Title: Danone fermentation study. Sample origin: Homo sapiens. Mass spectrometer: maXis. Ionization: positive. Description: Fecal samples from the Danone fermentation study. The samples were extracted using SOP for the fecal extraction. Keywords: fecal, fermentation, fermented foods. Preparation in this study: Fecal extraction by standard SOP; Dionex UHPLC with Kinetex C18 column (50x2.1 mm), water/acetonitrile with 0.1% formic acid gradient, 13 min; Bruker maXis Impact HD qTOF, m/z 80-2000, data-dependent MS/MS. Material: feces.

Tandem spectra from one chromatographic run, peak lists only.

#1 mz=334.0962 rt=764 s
Mz = { 105.0321, 130.1602, 149.0591, 150.0625, 151.0582, 250.9026, 312.8361, 334.1005 };
rel_int = { 26, 22, 999, 115, 23, 22, 22, 25 };

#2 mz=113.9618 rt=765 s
Mz = { 85.0256, 85.9376, 90.9223, 90.9456, 100.9407, 108.9565, 113.9626 };
rel_int = { 55, 45, 62, 981, 298, 117, 999 };

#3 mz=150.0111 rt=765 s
Mz = { 77.0331, 88.0117, 89.0572, 90.9042, 95.0496, 105.0326, 106.0344, 108.0005, 126.9737, 150.0114 };
rel_int = { 68, 40, 95, 51, 68, 999, 45, 36, 51, 125 };

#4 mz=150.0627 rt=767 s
Mz = { 84.0430, 91.0068, 95.0450, 105.0324, 109.0620, 118.9700, 131.9817, 132.9768, 147.8987, 150.0637 };
rel_int = { 53, 98, 47, 904, 65, 59, 89, 74, 98, 999 };

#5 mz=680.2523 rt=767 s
Mz = { 129.0799, 149.0556, 163.0751, 169.0507, 195.0110, 238.9989, 243.1019, 314.8878, 318.8140, 334.8029, 337.1046, 338.1143, 338.8435, 357.0449, 361.2123, 364.8802, 365.0530, 365.1373, 366.1453, 367.1599, 398.9125, 402.7663, 418.9324, 456.9602, 464.7398, 468.7962, 473.0180, 477.9336, 485.0760, 537.0269, 563.5165, 578.6606, 626.2109, 640.1115, 654.6724, 664.1176 };
rel_int = { 22, 26, 23, 31, 31, 22, 25, 38, 25, 22, 549, 38, 37, 27, 38, 30, 41, 999, 164, 35, 22, 23, 46, 33, 22, 22, 44, 31, 42, 22, 30, 44, 23, 40, 29, 26 };

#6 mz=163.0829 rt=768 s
Mz = { 105.0328, 106.0373, 119.0456, 122.0231, 137.0116, 137.0428, 144.9196, 147.0677, 154.9715, 160.9881 };
rel_int = { 999, 118, 63, 80, 63, 50, 68, 50, 80, 70 };

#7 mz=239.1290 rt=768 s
Mz = { 77.0362, 105.0322, 106.0347, 131.9697, 149.0610, 160.9896, 163.0750, 164.0811, 170.9132, 174.9006, 178.0999, 178.9965, 186.9905, 188.9214, 190.0306, 194.9761, 195.0155, 211.0280, 214.9961, 215.0201 };
rel_int = { 85, 930, 99, 55, 69, 58, 999, 88, 50, 55, 44, 61, 135, 69, 66, 50, 69, 72, 66, 118 };

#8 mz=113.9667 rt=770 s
Mz = { 85.0658, 90.9469, 99.0103, 100.9416, 108.9544, 113.9628 };
rel_int = { 50, 835, 50, 38, 175, 999 };

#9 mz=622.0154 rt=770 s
Mz = { 137.0934, 149.0615, 185.0467, 212.9242, 216.0313, 224.9244, 240.0306, 265.9393, 270.9093, 288.9556, 289.9378, 311.9564, 334.9402, 337.1086, 351.9707, 393.9804, 394.8501, 405.0184, 406.0414, 413.9743, 428.7740, 429.8824, 438.8934, 469.0486, 474.0927, 475.9954, 477.9862, 491.9274, 500.5227, 525.5272, 539.9995, 540.0159, 546.9167, 548.8518, 549.7905, 554.7589 };
rel_int = { 315, 602, 328, 575, 493, 301, 479, 287, 356, 315, 397, 369, 328, 999, 328, 630, 356, 342, 301, 684, 383, 301, 356, 328, 342, 479, 547, 342, 397, 438, 328, 438, 383, 301, 342, 301 };

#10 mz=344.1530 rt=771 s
Mz = { 103.0443, 105.0294, 149.0556, 154.9441, 163.0745, 164.0778, 212.9782, 232.9384, 295.9786 };
rel_int = { 22, 142, 25, 22, 999, 109, 22, 22, 21 };

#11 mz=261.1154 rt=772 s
Mz = { 101.0551, 119.0835, 143.1088, 184.9696, 187.1365, 191.0226, 203.0913, 204.0774, 205.1167, 208.8331, 214.9241, 221.0822, 242.9722, 249.0189, 254.9408 };
rel_int = { 636, 545, 666, 757, 575, 636, 666, 999, 878, 696, 575, 484, 575, 969, 515 };

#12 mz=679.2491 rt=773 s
Mz = { 164.0786, 233.0799, 235.0815, 249.1527, 252.9209, 267.0497, 295.0979, 318.9572, 318.9901, 337.1021, 338.1078, 339.0887, 342.3504, 343.1265, 365.1349, 366.1351, 367.1382, 377.8805, 382.9885, 397.1528, 420.9746, 423.1021, 443.0694, 469.1164, 470.9861, 479.0694, 483.1224, 484.4017, 485.0750, 500.7385, 509.5604, 534.3428, 539.1603, 556.6583, 627.5010, 660.3919 };
rel_int = { 30, 29, 30, 27, 30, 30, 33, 29, 31, 592, 139, 42, 27, 29, 999, 282, 44, 46, 44, 42, 29, 33, 30, 38, 30, 50, 34, 35, 52, 29, 37, 37, 35, 39, 42, 29 };

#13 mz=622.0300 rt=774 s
Mz = { 125.9893, 170.9670, 208.9588, 211.9779, 243.9387, 244.9238, 247.9305, 254.9201, 267.9377, 285.9547, 291.9637, 312.0038, 351.9611, 365.8544, 370.4498, 390.0300, 395.9646, 413.9787, 420.4562, 433.9657, 443.4685, 444.8372, 455.3248, 455.9864, 476.0164, 478.9944, 498.9270, 503.9834, 532.8867, 540.0055, 558.0101, 575.7294, 593.8547, 603.0323, 603.2794, 622.0291 };
rel_int = { 38, 36, 36, 38, 69, 77, 38, 36, 43, 38, 55, 36, 36, 40, 38, 43, 45, 115, 55, 38, 40, 55, 46, 79, 46, 52, 38, 60, 53, 81, 110, 40, 43, 76, 41, 999 };

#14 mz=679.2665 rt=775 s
Mz = { 149.0629, 163.0778, 221.0100, 284.9783, 305.9654, 337.1035, 338.1134, 339.1063, 340.0694, 340.8250, 342.8136, 346.9340, 360.6630, 365.0734, 365.1357, 366.1359, 367.1428, 394.8859, 402.8083, 413.9366, 418.8501, 459.9220, 467.6990, 473.7762, 513.5827, 521.0805, 532.2457, 587.7398, 588.7583, 594.8365, 597.8807, 609.7641, 621.8353, 631.2451, 643.6138, 660.0172 };
rel_int = { 27, 24, 31, 23, 29, 604, 123, 22, 27, 36, 23, 27, 28, 49, 999, 154, 70, 27, 33, 26, 29, 29, 27, 22, 33, 28, 20, 24, 26, 33, 27, 32, 38, 22, 63, 29 };

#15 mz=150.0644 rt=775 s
Mz = { 80.9455, 105.0329, 106.0373, 108.9085, 122.9382, 123.0954, 131.9312, 132.0027, 133.0887, 140.9505, 150.0636 };
rel_int = { 78, 999, 129, 70, 101, 73, 64, 84, 73, 45, 677 };

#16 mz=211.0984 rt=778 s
Mz = { 89.0609, 105.0322, 125.9844, 139.1136, 149.0289, 149.0590, 150.0237, 150.0622, 172.9715, 176.9735, 186.9633, 187.0959, 188.9217 };
rel_int = { 60, 233, 21, 45, 63, 999, 24, 163, 28, 34, 70, 25, 24 };

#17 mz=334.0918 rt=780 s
Mz = { 105.0151, 105.0318, 149.0596, 149.0930, 150.0624, 234.0863, 262.9141, 268.8919, 271.1043, 272.8564, 285.0635, 315.1115, 330.8419 };
rel_int = { 23, 68, 999, 24, 190, 24, 23, 22, 21, 24, 25, 24, 28 };
